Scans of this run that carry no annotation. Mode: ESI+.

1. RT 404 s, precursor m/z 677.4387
# mass|Rel. Int.
677.4426|100.00
675.5060|50.00
675.4543|59.38
675.3975|59.38
672.8187|51.56
605.3560|62.50
594.0576|31.25
587.6760|39.06
567.4476|57.81
565.7798|37.50
564.9185|67.19
526.3170|50.00
512.7162|64.06
511.2570|51.56
491.2851|90.62
477.2382|59.38
459.2827|51.56
441.8305|51.56
437.1946|53.12
413.9643|50.00
406.1974|32.81
401.1546|40.62
387.1663|70.31
369.2570|40.62
357.1568|40.62
349.2231|53.12
320.8736|32.81
311.2455|42.19
301.2076|64.06
272.1600|62.50
244.8993|39.06
224.7400|67.19
217.1603|46.88
199.1842|64.06
160.1186|60.94
53.0438|60.94

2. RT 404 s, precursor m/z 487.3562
# mass|Rel. Int.
487.3571|100.00
485.3162|6.10
485.0356|8.49
475.1836|8.49
432.1939|7.69
407.7994|5.83
379.1676|11.67
375.2786|3.45
352.1751|10.35
351.7046|4.78
334.7763|6.37
327.2369|6.10
306.9239|13.00
306.8611|7.96
300.0273|8.22
291.1678|11.41
261.0747|7.69
258.8956|3.98
257.0861|12.20
248.1400|13.53
235.1248|2.12
213.8847|8.75
203.0172|5.57
201.0651|5.04
194.8733|9.02
187.9424|8.75
186.9805|10.61
172.9488|10.88
163.1475|11.94
151.0037|10.35
137.1344|10.35
135.1233|16.17
107.0790|13.26

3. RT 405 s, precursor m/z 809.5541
# mass|Rel. Int.
809.5535|100.00
781.2388|7.98
770.9142|8.48
755.2662|6.98
737.8094|6.98
673.3711|7.73
661.4314|8.98
638.9235|8.73
637.6463|7.23
620.7167|8.48
613.3400|10.47
602.7436|9.23
541.0443|8.48
537.0885|10.97
533.6115|7.98
526.4127|7.98
525.4099|9.72
521.3741|6.48
519.4171|7.23
515.4109|6.48
511.4419|8.98
485.6845|7.48
485.3819|9.48
485.1715|7.48
484.7682|8.23
476.2907|6.48
475.7565|6.98
470.8072|9.23
459.3381|7.48
402.1158|7.73
400.8237|11.72
316.2093|9.97
296.7439|7.98
256.1646|10.97
213.1169|7.23
211.8867|6.98

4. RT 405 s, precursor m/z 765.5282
# mass|Rel. Int.
765.5296|100.00
763.7191|6.89
762.8377|6.68
748.5149|7.51
733.9380|8.98
703.3761|7.93
691.4128|7.51
663.4447|6.68
662.5683|10.64
634.4136|10.44
605.7477|8.56
554.8445|7.73
521.1060|6.68
513.7758|8.98
511.1804|10.02
494.1387|7.31
489.9400|6.68
487.7704|7.73
446.3478|7.10
438.3105|7.73
393.7817|7.31
391.7265|6.68
379.7724|7.93
374.3114|12.52
330.9343|6.89
320.2570|8.56
310.9260|6.68
310.1508|8.56
309.1946|7.93
287.8556|8.56
227.8149|10.44
226.9449|7.93
175.1598|11.27
175.1335|7.10
158.9495|8.98
116.1144|7.51

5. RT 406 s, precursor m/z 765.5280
# mass|Rel. Int.
765.5306|100.00
739.5080|5.09
736.5448|4.58
720.5139|4.83
689.6502|4.45
659.1452|4.45
622.0215|5.34
609.8107|6.62
562.7112|4.45
541.4935|5.09
535.8536|6.11
533.1978|4.83
481.3342|5.60
435.2573|4.83
420.8855|4.71
397.7254|5.47
387.2524|6.11
387.1897|5.34
379.1870|6.11
372.9071|5.60
344.9106|4.45
313.7542|5.34
309.8635|4.58
308.1281|5.09
301.2145|4.96
284.1932|5.22
274.9714|5.22
251.9641|5.85
219.1211|4.58
202.1136|4.58
185.8825|4.32
182.1591|6.99
137.1391|5.60
117.1117|6.49
116.1016|5.09
61.0535|4.32

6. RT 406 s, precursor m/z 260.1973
# mass|Rel. Int.
260.1986|100.00
250.2767|7.29
245.1739|42.55
244.1696|85.69
244.1088|7.45
242.9285|6.99
235.9954|8.66
235.1153|6.08
230.1556|24.46
230.1008|6.69
229.1480|14.89
228.1405|17.63
220.1299|6.38
214.1205|13.67
213.9924|6.08
204.0082|8.51
203.8831|5.77
201.0820|7.14
188.1089|6.23
184.9285|6.54
184.1363|6.54
181.0648|6.54
174.1313|6.38
174.0919|6.69
163.9239|6.54
160.1261|7.60
157.8623|6.69
147.8626|6.84
140.0305|9.42
132.1025|8.21
131.0317|6.08
121.0867|7.45
120.0769|9.27
118.0074|9.27
106.0670|5.93
52.0770|7.75

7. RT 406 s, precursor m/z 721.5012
# mass|Rel. Int.
721.5082|100.00
699.4384|5.80
685.4384|4.83
681.4890|6.49
668.1440|5.80
643.3788|6.90
641.4517|4.83
593.1312|4.56
591.3729|6.35
589.5350|7.60
564.5731|6.08
563.9537|4.97
544.9868|7.32
525.2991|6.63
523.9724|4.56
523.6899|5.25
515.7357|6.90
473.0466|6.90
446.9536|6.08
421.1224|7.32
413.2639|6.63
381.7726|6.49
377.1703|5.66
371.0952|4.83
365.1264|4.97
340.1144|5.94
336.0229|5.39
331.0719|4.83
295.1893|6.08
223.9857|4.83
185.1072|4.70
184.9231|5.11
184.8852|5.66
184.1741|5.25
170.0866|5.66
133.0811|7.46

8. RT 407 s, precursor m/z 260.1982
# mass|Rel. Int.
260.1989|68.36
246.1763|3.22
245.1747|35.30
244.1685|100.00
236.1147|2.36
235.1171|9.32
231.1592|5.75
230.1536|13.83
229.1450|12.76
228.1384|5.58
223.8695|2.19
214.1222|3.39
204.1385|2.19
203.1300|3.44
202.1248|2.58
201.1131|2.19
192.8751|2.32
190.8020|2.75
190.2415|2.28
188.9890|2.28
188.1051|2.71
177.8040|2.28
172.0904|2.28
168.8791|2.23
160.0757|2.28
159.1022|2.28
159.0874|2.36
155.0341|2.45
146.0996|2.36
145.1450|2.40
134.0910|2.45
125.0635|3.01
116.0587|2.36
90.0152|2.45
85.1098|2.36
57.9008|2.58

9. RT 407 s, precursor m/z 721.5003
# mass|Rel. Int.
721.5065|100.00
718.3837|2.91
692.7742|3.81
687.9942|2.51
636.2246|2.59
631.7426|2.43
631.2991|2.83
629.3602|3.32
627.6685|3.00
599.4496|2.75
563.2921|2.67
525.2787|3.24
498.1865|2.91
493.3382|3.16
465.6775|2.43
426.7779|4.70
423.9782|2.91
422.0787|2.91
417.0274|3.16
399.1438|4.45
380.2069|3.16
380.1759|3.16
377.1741|2.51
375.2935|3.08
358.1505|2.67
346.1537|3.16
345.8094|4.61
331.1299|3.00
302.1652|2.91
287.1536|3.24
271.0479|2.59
242.1876|3.16
235.0882|3.00
226.9565|2.35
199.0999|3.56
184.8933|2.51

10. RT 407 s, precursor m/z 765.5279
# mass|Rel. Int.
765.5281|100.00
763.9830|14.89
744.4634|12.77
743.9910|13.20
717.5197|17.87
701.4189|13.62
665.3429|13.62
664.4396|13.20
661.4160|13.20
620.7365|19.15
619.4379|25.10
564.6203|13.62
517.2736|13.62
497.3605|13.62
482.7544|14.04
449.3342|16.60
416.7429|11.91
413.2518|27.66
412.8230|20.42
409.7471|18.73
394.7657|19.15
380.3117|20.00
375.2708|14.47
362.2567|18.30
334.1683|18.30
322.1512|19.58
321.2088|12.34
313.1938|22.13
312.9931|13.62
284.2301|19.15
238.9245|16.17
226.1326|17.87
219.1004|17.02
201.0566|15.32
184.8960|17.87
128.9598|22.56

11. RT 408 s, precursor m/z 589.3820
# mass|Rel. Int.
563.8450|62.00
552.2689|60.00
547.4475|72.00
537.0239|74.00
531.4894|60.00
528.3233|64.00
526.8969|94.00
519.3671|78.00
505.4587|84.00
505.0292|66.00
482.3740|60.00
455.3284|56.00
446.2847|64.00
434.9541|66.00
434.7964|58.00
385.1792|58.00
369.8194|74.00
340.2392|76.00
327.1541|72.00
322.1369|60.00
312.2576|94.00
301.1462|100.00
301.1392|76.00
301.1278|84.00
299.8722|70.00
298.0551|92.00
275.0241|58.00
273.1821|76.00
255.1207|58.00
235.9801|60.00
222.0121|64.00
167.0502|78.00
162.9086|76.00
161.1301|66.00
130.9930|100.00
105.0741|86.00

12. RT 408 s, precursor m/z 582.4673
# mass|Rel. Int.
582.4684|7.78
518.3519|4.21
450.4222|4.92
399.2236|3.94
394.3741|6.80
370.3580|9.30
369.3535|38.38
368.3502|100.00
368.0687|4.21
329.3237|4.83
326.3053|4.03
313.3026|4.29
312.2954|19.14
311.2934|75.78
295.1176|4.65
286.2169|3.94
278.1359|3.94
274.0350|4.83
259.9088|3.85
259.7580|4.11
247.0722|3.94
246.1064|3.85
222.8939|4.56
213.0938|4.03
155.8557|4.56
141.0688|4.38
128.1059|7.87
124.1219|6.71
123.1165|17.36
115.0359|4.29
109.1008|4.56
103.0943|4.03
102.0911|28.81
101.0192|3.94
95.0815|3.85
92.0272|4.03

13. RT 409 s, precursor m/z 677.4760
# mass|Rel. Int.
677.4777|100.00
675.4407|3.64
674.4153|2.93
664.1733|3.21
650.1876|3.28
640.6659|3.00
637.4005|2.71
635.7432|2.85
631.4286|2.93
600.4349|2.64
558.3997|2.85
557.3842|5.35
538.1180|2.85
531.3980|2.85
511.1627|2.93
481.2751|3.07
474.2906|2.93
471.8576|2.78
471.0105|2.64
441.2661|3.21
437.1865|3.28
385.1014|3.57
374.3386|3.35
337.2502|2.93
313.1906|3.57
307.1124|2.57
306.2445|2.57
298.8668|3.14
296.2951|2.57
282.8997|3.28
259.1681|2.57
249.1665|3.71
225.0088|2.78
186.0889|2.93
155.0665|3.28
102.1064|2.85

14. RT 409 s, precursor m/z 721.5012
# mass|Rel. Int.
721.5049|100.00
719.4890|6.88
718.4536|6.88
715.1337|6.68
689.1333|8.06
685.4389|12.38
682.7682|8.45
631.0495|8.06
612.3894|9.82
601.4395|6.88
524.1505|8.84
521.2790|7.86
476.8254|9.04
460.2560|8.06
438.3983|6.88
433.9422|6.88
414.1589|8.45
377.1783|7.46
375.2981|5.89
373.1688|7.66
371.1567|7.66
368.3551|9.63
364.1954|6.48
354.7424|8.64
347.2324|8.64
343.8286|6.88
341.9415|10.61
339.0107|7.46
338.2269|7.27
304.0575|7.07
293.1855|8.45
269.8860|10.02
269.1378|7.66
243.9503|8.06
220.9281|6.09
185.8853|7.27

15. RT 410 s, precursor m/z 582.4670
# mass|Rel. Int.
582.4678|4.71
579.8425|5.56
469.3015|3.55
450.4146|3.55
394.3638|9.96
388.9623|3.78
370.3626|11.89
369.3531|28.27
368.4171|3.32
368.3501|88.09
329.3238|3.71
328.3265|5.87
313.3033|3.63
312.2939|18.53
311.2922|100.00
297.1729|4.09
255.7986|3.55
255.2291|4.17
245.1394|3.78
237.0885|4.40
229.0695|3.48
228.0645|3.32
221.1886|3.32
185.8854|3.40
159.1003|3.32
150.1368|4.48
145.1500|4.32
133.0514|3.40
130.9088|3.71
128.1069|3.40
123.1159|10.89
121.0989|3.86
115.0387|10.89
103.0926|10.04
102.0903|21.31
95.0859|3.24

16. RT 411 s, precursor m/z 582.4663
# mass|Rel. Int.
580.4081|7.42
579.4542|7.07
545.3497|6.03
520.3115|6.38
467.4535|6.21
450.4196|6.21
394.3806|6.73
374.1422|8.45
372.2400|7.24
370.4132|6.38
369.3647|17.07
368.4096|6.90
368.3496|100.00
353.2856|6.38
328.3149|6.55
313.3068|6.21
312.3019|8.11
311.2920|37.77
307.2171|7.07
303.1315|7.59
301.2216|6.90
301.1353|6.03
289.2827|7.42
276.2371|5.86
239.1494|8.80
233.1149|7.24
233.0815|7.07
187.1058|6.03
169.0888|6.03
158.9622|8.80
133.0996|7.59
128.1046|7.93
123.1148|13.10
115.0360|7.42
102.0937|9.31
102.0602|8.97

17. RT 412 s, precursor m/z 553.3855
# mass|Rel. Int.
551.6053|28.56
551.4853|29.52
551.3470|42.85
550.6382|32.37
511.4013|39.99
403.7902|25.71
391.9435|28.56
385.1717|26.66
359.3270|37.13
356.2623|26.66
353.7459|49.51
343.3342|32.37
324.8436|31.42
316.1741|28.56
313.2223|32.37
313.1768|100.00
312.1734|67.63
299.1456|42.85
293.6970|39.99
282.9734|39.99
263.2018|33.33
254.1998|44.75
252.0244|27.61
240.9009|41.89
239.1432|30.47
204.9077|35.23
197.9783|45.70
170.9393|29.52
163.9036|29.52
160.0834|40.94
159.0852|25.71
140.0895|41.89
140.0612|50.49
129.9904|35.23
117.9556|37.13
104.0829|38.09

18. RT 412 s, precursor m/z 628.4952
# mass|Rel. Int.
626.5875|70.70
625.5366|77.59
537.2319|62.06
526.2899|63.77
505.2444|55.18
500.8071|63.77
487.4543|68.95
471.3692|100.00
469.3921|62.06
459.7694|50.00
450.1830|62.06
446.2809|75.88
437.2365|65.53
403.2425|81.05
399.2396|56.88
385.1834|50.00
368.8328|70.70
356.2135|56.88
351.7310|96.53
349.3274|60.35
346.7924|75.88
336.1837|65.53
322.8557|70.70
313.2082|82.76
302.8266|60.35
293.2776|68.95
273.2317|72.41
226.9597|62.06
217.0754|50.00
205.1015|65.53
177.1121|72.41
134.0935|75.88
133.0831|63.77
130.9658|75.88
119.9375|86.23
109.0967|60.35

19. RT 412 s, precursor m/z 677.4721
# mass|Rel. Int.
677.4708|100.00
675.3978|29.54
674.3792|22.81
642.9401|22.81
637.5463|33.54
619.1709|30.88
614.1146|26.17
558.2822|26.17
555.4218|26.17
552.3301|27.51
545.8704|22.81
511.2573|36.91
496.2740|24.16
432.7241|22.81
426.7988|22.81
403.7062|29.54
384.2933|34.23
373.2150|26.17
353.1547|24.16
350.1948|26.86
325.2025|25.51
320.8881|22.81
313.1982|26.17
311.0421|22.14
273.1856|22.81
247.2005|22.14
244.8839|30.88
244.8465|26.86
202.1165|23.49
189.0110|26.17
184.8826|36.23
158.9572|31.54
140.9530|38.92
126.9291|35.57
121.0585|40.94
68.9998|22.14

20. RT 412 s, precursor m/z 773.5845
# mass|Rel. Int.
773.5947|100.00
770.5351|22.16
757.5221|22.79
717.8189|24.05
673.1031|39.87
575.2217|29.74
531.2375|22.79
512.3515|22.16
511.0278|29.13
475.1536|20.89
455.2778|44.31
453.3009|39.87
446.7436|24.05
443.0659|31.01
413.2643|22.79
400.0194|21.52
374.3040|25.32
374.0152|27.86
353.0201|25.32
349.8931|21.52
349.1823|21.52
330.9563|27.22
312.1347|22.16
303.1648|22.79
302.1378|31.64
301.1335|29.13
283.2480|24.05
255.1146|25.95
232.1496|22.79
220.1770|32.28
219.1754|46.83
204.1420|31.01
203.1507|29.13
184.8745|24.68
160.0356|25.95
133.0973|29.74

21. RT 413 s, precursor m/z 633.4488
# mass|Rel. Int.
633.4526|100.00
631.5064|8.14
631.4750|9.50
619.9935|6.20
617.1323|6.98
611.9711|11.63
595.4512|7.37
591.4461|9.50
587.3967|6.40
573.4379|6.40
568.8761|6.20
497.7163|6.98
487.3270|8.14
481.1775|6.40
469.7071|6.20
452.9451|6.20
437.2202|6.98
405.2075|7.17
385.7971|5.81
375.2057|6.78
362.0147|6.20
357.2211|7.95
340.2249|5.81
331.8006|6.98
325.1451|8.92
324.2879|6.20
320.8668|6.98
319.1648|6.78
316.1247|6.78
282.9667|6.59
272.9916|7.56
259.1682|7.17
250.1730|6.78
202.0430|8.53
180.9953|7.75
128.1092|7.37

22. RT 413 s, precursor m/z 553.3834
# mass|Rel. Int.
553.3759|61.87
551.6226|42.26
551.3531|48.46
550.7083|46.39
550.6335|34.01
512.4237|34.01
511.3991|32.98
493.3476|26.81
486.1765|20.62
457.2124|27.83
455.2567|47.41
440.7898|45.36
412.9246|19.59
392.4719|31.96
386.8221|24.74
370.2602|29.91
348.1307|42.26
324.8473|28.86
321.9266|34.01
315.1805|35.06
314.1885|40.21
313.1832|100.00
285.1372|48.46
272.1504|32.98
263.1922|32.98
251.0364|44.34
238.0211|50.54
236.9261|41.24
219.0506|20.62
211.1372|30.93
204.8821|44.34
203.0486|31.96
169.0423|47.41
131.0888|59.81
125.0592|34.01
95.0854|63.92

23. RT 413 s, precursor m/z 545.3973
# mass|Rel. Int.
545.4030|100.00
543.4504|3.76
542.5552|3.76
542.2725|9.46
538.6031|3.89
537.1721|4.73
536.8170|5.01
529.4546|5.01
508.3655|6.40
494.8297|4.87
450.5422|4.31
430.7721|5.01
418.3418|4.59
400.8002|4.45
381.2055|4.45
362.8218|6.12
349.2122|5.98
349.1750|5.84
343.7475|5.98
337.1334|5.98
323.3459|6.40
307.2939|3.89
302.1448|4.87
296.1376|4.73
295.8431|4.17
257.9296|5.98
255.0384|5.98
253.1981|4.17
250.1762|5.98
173.8926|5.98
160.1137|6.95
159.0576|5.01
152.1532|6.12
143.0165|5.42
95.0854|4.87

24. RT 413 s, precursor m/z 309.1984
# mass|Rel. Int.
293.1447|100.00
265.1106|31.32
236.1119|27.27
229.1570|41.41
206.1005|45.46
204.1108|33.33
198.1240|30.30
179.0112|37.38
174.8941|30.30
170.9133|27.27
149.0170|17.18
129.0571|38.38
122.0987|50.49
113.8904|5.05

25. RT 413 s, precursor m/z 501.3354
# mass|Rel. Int.
501.3406|100.00
499.3920|42.85
484.4095|28.56
484.3613|37.66
481.4381|59.74
461.3415|40.26
435.3823|55.84
416.3169|48.05
414.2887|57.12
392.2668|37.66
385.3242|23.37
385.2304|33.75
361.1745|24.67
357.2700|38.95
340.3314|46.74
319.0617|59.74
311.2844|53.26
306.0879|51.93
283.0772|59.74
271.9665|42.85
269.2162|19.47
234.8566|51.93
216.9758|42.85
202.9012|44.14
196.1008|51.93
186.1243|58.46
185.8013|14.28
185.1209|42.85
172.0236|54.55
163.1503|74.04
161.1252|75.32
133.1042|55.84
128.9848|6.49
121.0584|19.47
80.0656|50.64
61.0800|79.23

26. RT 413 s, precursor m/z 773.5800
# mass|Rel. Int.
773.5786|100.00
771.5748|43.68
771.5013|18.40
735.6546|21.84
693.9746|22.99
642.5871|18.40
570.2062|20.69
567.4149|20.69
537.3798|18.40
528.0632|35.06
511.3396|19.54
504.9717|21.84
465.1628|18.97
455.3120|20.69
454.2805|25.29
396.8888|28.74
387.8719|20.12
365.2523|27.59
357.1760|22.41
351.1229|33.33
346.7802|19.54
311.2528|24.13
306.8998|23.56
306.2028|18.97
303.1817|44.82
300.0380|21.84
279.1427|20.69
247.1161|21.26
227.7551|29.32
226.9897|31.62
219.1738|79.88
203.1487|26.44
158.9698|19.54
120.1251|24.13
117.0882|25.85
107.9728|26.44

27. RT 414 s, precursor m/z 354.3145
# mass|Rel. Int.
352.2278|51.80
326.2407|96.48
314.0261|23.22
292.8143|66.07
252.0560|30.37
239.1310|85.74
227.0857|66.07
226.1897|58.93
220.9371|100.00
193.1906|76.80
187.1440|82.13
183.1008|75.00
161.0318|58.93
160.0809|80.37
146.8986|64.30
140.9909|67.87
113.0783|69.63

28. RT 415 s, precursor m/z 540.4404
# mass|Rel. Int.
538.3901|62.94
538.3301|64.79
537.3331|53.71
501.3637|72.22
497.3651|62.94
481.3211|57.42
445.4275|79.64
416.7430|53.71
413.1669|59.28
387.9500|77.78
381.1390|66.65
370.7962|74.07
365.1226|70.36
357.3487|61.13
353.1919|72.22
340.3311|75.93
332.8635|79.64
316.1102|64.79
307.0983|62.94
302.1618|75.93
283.1791|68.51
272.1238|74.07
239.1400|59.28
238.9338|87.06
186.8852|68.51
178.1014|66.65
159.0625|62.94
157.8898|53.71
156.8860|62.94
155.9749|81.49
141.0240|100.00
134.0934|74.07
133.0866|100.00
125.1281|85.21
105.0660|85.21
96.0426|87.06

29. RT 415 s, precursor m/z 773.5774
# mass|Rel. Int.
773.5867|87.06
771.5112|19.17
770.5496|21.24
731.6859|26.95
699.5174|18.65
679.3966|18.65
566.3954|21.24
559.3076|22.80
525.6915|19.17
523.6490|19.17
509.3460|21.77
509.3146|21.24
504.8236|25.90
493.0421|19.17
479.3014|24.87
453.2630|20.73
435.2199|20.20
410.7672|19.69
395.1851|21.77
383.2208|24.87
379.2025|21.24
332.9833|18.14
317.2578|22.28
301.1489|18.14
288.7817|19.69
263.9998|19.69
249.1224|22.80
243.1333|23.83
227.0165|27.98
220.1754|21.77
219.2036|20.20
219.1743|100.00
203.1448|19.69
163.1067|20.73
130.9884|23.32
121.1043|19.69

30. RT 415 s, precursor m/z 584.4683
# mass|Rel. Int.
562.3195|26.29
555.3651|35.25
547.3964|19.23
541.4287|26.29
539.4390|18.59
521.3287|24.35
497.2985|17.94
458.0081|20.51
431.3007|22.44
423.8021|21.79
411.3321|17.31
383.7392|26.93
375.1051|19.23
369.3565|26.93
368.3564|100.00
353.8505|21.79
343.1902|18.59
327.2334|21.79
323.8540|30.13
316.7050|22.44
312.2963|24.35
311.2965|39.11
310.3121|18.59
307.2099|19.87
298.1926|28.86
287.0323|23.07
268.8471|25.00
242.9192|20.51
229.1236|18.59
221.1203|23.07
204.1675|25.00
145.1019|19.23
133.9966|25.63
120.0835|32.69
115.0402|24.35
102.0923|25.63

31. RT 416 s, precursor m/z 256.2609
# mass|Rel. Int.
256.2596|100.00
254.1552|14.92
228.8856|15.36
222.1307|15.78
210.1212|21.06
207.9761|14.48
199.1240|21.06
196.1089|19.30
187.0975|23.68
187.0158|20.62
186.0833|17.10
185.1126|19.74
184.1106|44.73
181.0888|17.54
173.1163|16.66
172.9357|15.78
172.1696|22.80
172.1095|14.48
172.0051|19.74
171.1026|34.20
170.0955|21.06
169.0939|13.16
166.1535|22.80
163.9340|14.48
159.1001|17.54
158.1600|17.98
158.0949|17.10
156.0797|18.86
148.1192|21.92
134.9614|21.06
121.0998|20.62
116.1068|19.74
116.0308|13.60
102.1204|17.10
82.1015|16.66
64.9667|23.24

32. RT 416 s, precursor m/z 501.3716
# mass|Rel. Int.
501.3730|100.00
498.4708|2.69
493.5459|2.77
491.7126|2.54
490.8920|2.62
490.6583|3.01
482.4308|2.69
463.3695|3.09
463.0911|3.17
457.2161|2.77
455.2901|2.69
438.3938|3.25
438.3022|3.64
434.7258|2.85
434.6719|2.54
424.7531|2.62
415.1719|3.88
408.2135|3.33
397.2849|2.93
396.7852|2.69
330.1129|3.25
324.7931|2.62
305.1690|2.54
303.1243|3.80
297.1382|2.46
291.2934|2.77
286.2841|4.04
277.1772|3.25
269.9774|2.77
243.2108|4.60
211.1282|2.62
189.0902|3.25
188.1062|2.62
118.1068|3.72
95.0892|3.25
57.8993|2.62

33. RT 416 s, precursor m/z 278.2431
# mass|Rel. Int.
276.2733|39.99
276.1509|30.00
265.0973|34.01
248.1055|40.99
202.0880|52.98
201.9324|54.98
192.0798|37.99
170.0658|5.00
168.9201|30.00
156.8835|43.99
152.1112|37.99
149.0509|38.99
149.0200|100.00
129.0163|26.00
126.0001|26.00
121.0279|52.00
120.9050|42.99
117.0600|14.00
115.9643|41.99

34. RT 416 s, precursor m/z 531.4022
# mass|Rel. Int.
528.6207|25.15
510.0514|37.11
492.3388|24.52
487.4275|24.52
487.2961|30.81
483.2443|42.77
445.3181|23.90
417.2713|27.66
344.1568|25.15
343.0204|25.15
339.1863|24.52
320.1751|32.08
287.9096|32.71
277.2063|36.47
276.0913|35.23
254.1552|27.66
249.1255|23.27
245.1018|34.59
240.1197|26.42
228.0973|27.05
224.8563|25.15
220.1269|33.96
195.2374|35.23
193.0493|23.90
186.0942|25.78
184.8960|26.42
158.9595|30.81
149.1286|25.78
131.0841|29.57
120.0900|36.47
119.0832|28.30
105.0700|32.71
105.0211|38.99
104.9997|100.00
91.0550|24.52
64.0762|23.27

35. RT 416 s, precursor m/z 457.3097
# mass|Rel. Int.
426.3873|61.54
420.8283|44.62
397.7968|52.31
370.1601|56.92
342.1842|55.38
339.1900|40.00
328.7581|50.77
319.7051|100.00
311.2981|46.15
287.0862|69.23
284.1361|58.46
283.1271|60.00
278.2419|60.00
278.1820|60.00
276.1509|58.46
268.2142|47.69
261.1478|63.08
258.0092|44.62
255.0651|56.92
252.1695|81.54
252.0557|92.31
249.1160|72.31
226.2254|67.69
219.0592|44.62
214.2137|81.54
201.0255|58.46
193.1046|52.31
192.0053|47.69
191.1018|55.38
191.0027|50.77
181.0192|64.62
165.0547|49.23
158.0924|43.08
135.0053|78.46
121.1042|63.08
121.0276|52.31

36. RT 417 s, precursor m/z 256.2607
# mass|Rel. Int.
256.2642|100.00
254.1744|26.17
237.1406|27.10
224.1348|38.31
203.0939|23.36
198.1351|36.45
188.1118|37.38
185.1344|41.11
184.1105|41.11
179.1443|37.38
172.1672|37.38
171.9896|16.82
171.1010|22.42
167.9958|33.64
157.9675|30.83
154.8955|19.63
154.0788|38.31
151.9469|28.03
149.9539|43.92
149.1166|27.10
135.9692|28.98
118.9651|38.31
117.0666|54.20
116.9654|42.07
107.0997|22.42
106.9782|42.99

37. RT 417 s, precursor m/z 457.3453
# mass|Rel. Int.
457.3484|100.00
453.3983|6.61
444.0384|6.13
428.1074|3.85
411.3041|5.05
390.3296|5.05
385.2616|5.17
385.2186|4.09
374.0421|6.85
358.7235|5.77
344.1977|3.85
331.2026|5.89
330.9889|4.21
299.2936|4.57
288.2241|5.77
283.1274|4.57
280.0546|3.73
273.2580|4.45
260.2876|5.29
260.2234|4.45
254.1617|4.33
242.1227|4.33
240.0367|4.09
235.0182|5.29
231.1710|5.05
220.1744|6.49
184.8907|4.69
175.1020|3.97
169.9648|4.81
149.1239|5.17
149.1069|5.29
137.1252|4.45
129.9836|4.69
122.0788|4.21
111.0765|5.89
98.8900|4.57

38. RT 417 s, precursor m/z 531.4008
# mass|Rel. Int.
529.8025|32.30
529.5597|23.07
529.4406|30.76
529.3445|27.69
519.0864|22.30
497.3432|26.93
490.0108|31.54
475.3055|36.16
446.1716|20.76
429.2201|30.00
418.1910|28.47
409.2722|30.00
345.2103|22.30
328.2389|26.15
327.1436|23.84
326.0932|30.76
325.9063|30.00
313.3279|32.30
297.0974|27.69
296.2129|23.07
277.2139|23.07
258.9566|35.38
256.1616|30.00
242.1785|25.39
242.1568|26.93
236.9873|31.54
195.0680|42.31
190.8626|33.08
184.8880|33.08
179.8750|31.54
177.0182|30.00
157.0706|34.62
107.0853|34.62
106.0005|56.15
105.0000|100.00

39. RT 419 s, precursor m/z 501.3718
# mass|Rel. Int.
501.3719|100.00
499.4586|9.41
499.3755|29.61
498.5294|14.64
484.9749|13.24
439.3077|12.19
423.8887|18.81
415.1806|9.75
412.3829|10.46
396.6867|16.72
385.1720|11.50
321.6732|11.85
318.1381|11.15
311.2073|8.36
306.1541|14.28
300.0829|11.85
294.8854|9.75
293.1414|10.80
252.8974|9.75
237.0028|12.89
235.7451|13.24
233.0209|18.47
232.1467|11.85
205.1587|15.67
185.1264|9.41
184.8882|9.41
180.1849|16.38
179.1071|19.51
174.1263|14.64
134.9731|11.15

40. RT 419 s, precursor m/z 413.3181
# mass|Rel. Int.
413.3229|100.00
411.3044|7.28
411.2479|7.55
410.9735|8.62
399.2716|7.82
378.1727|7.01
341.2465|11.86
335.9796|8.89
325.8311|9.44
310.1863|13.21
309.0866|9.44
291.7969|7.01
291.2022|10.24
285.9310|8.09
261.1780|9.97
258.1983|11.05
231.9072|9.44
229.9321|11.59
227.0768|7.55
218.0973|8.89
217.1049|11.32
212.1217|10.51
212.1014|7.55
203.1679|9.16
195.1265|9.16
190.7968|14.82
165.8619|7.28
161.1319|12.13
158.0927|11.05
157.0508|9.44
149.1362|10.51
147.0362|7.82
133.0721|12.67
119.0824|8.09
109.0947|8.36
91.0570|8.36

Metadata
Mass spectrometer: maXis
Preparation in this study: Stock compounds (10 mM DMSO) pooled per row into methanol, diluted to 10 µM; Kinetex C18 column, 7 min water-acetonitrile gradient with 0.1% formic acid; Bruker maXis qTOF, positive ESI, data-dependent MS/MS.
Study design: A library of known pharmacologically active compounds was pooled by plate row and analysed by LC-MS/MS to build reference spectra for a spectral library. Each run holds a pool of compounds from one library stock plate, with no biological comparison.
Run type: standard
Extract: methanol
Dose: 10 µM
Data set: NIH Pharmacologically Active Library
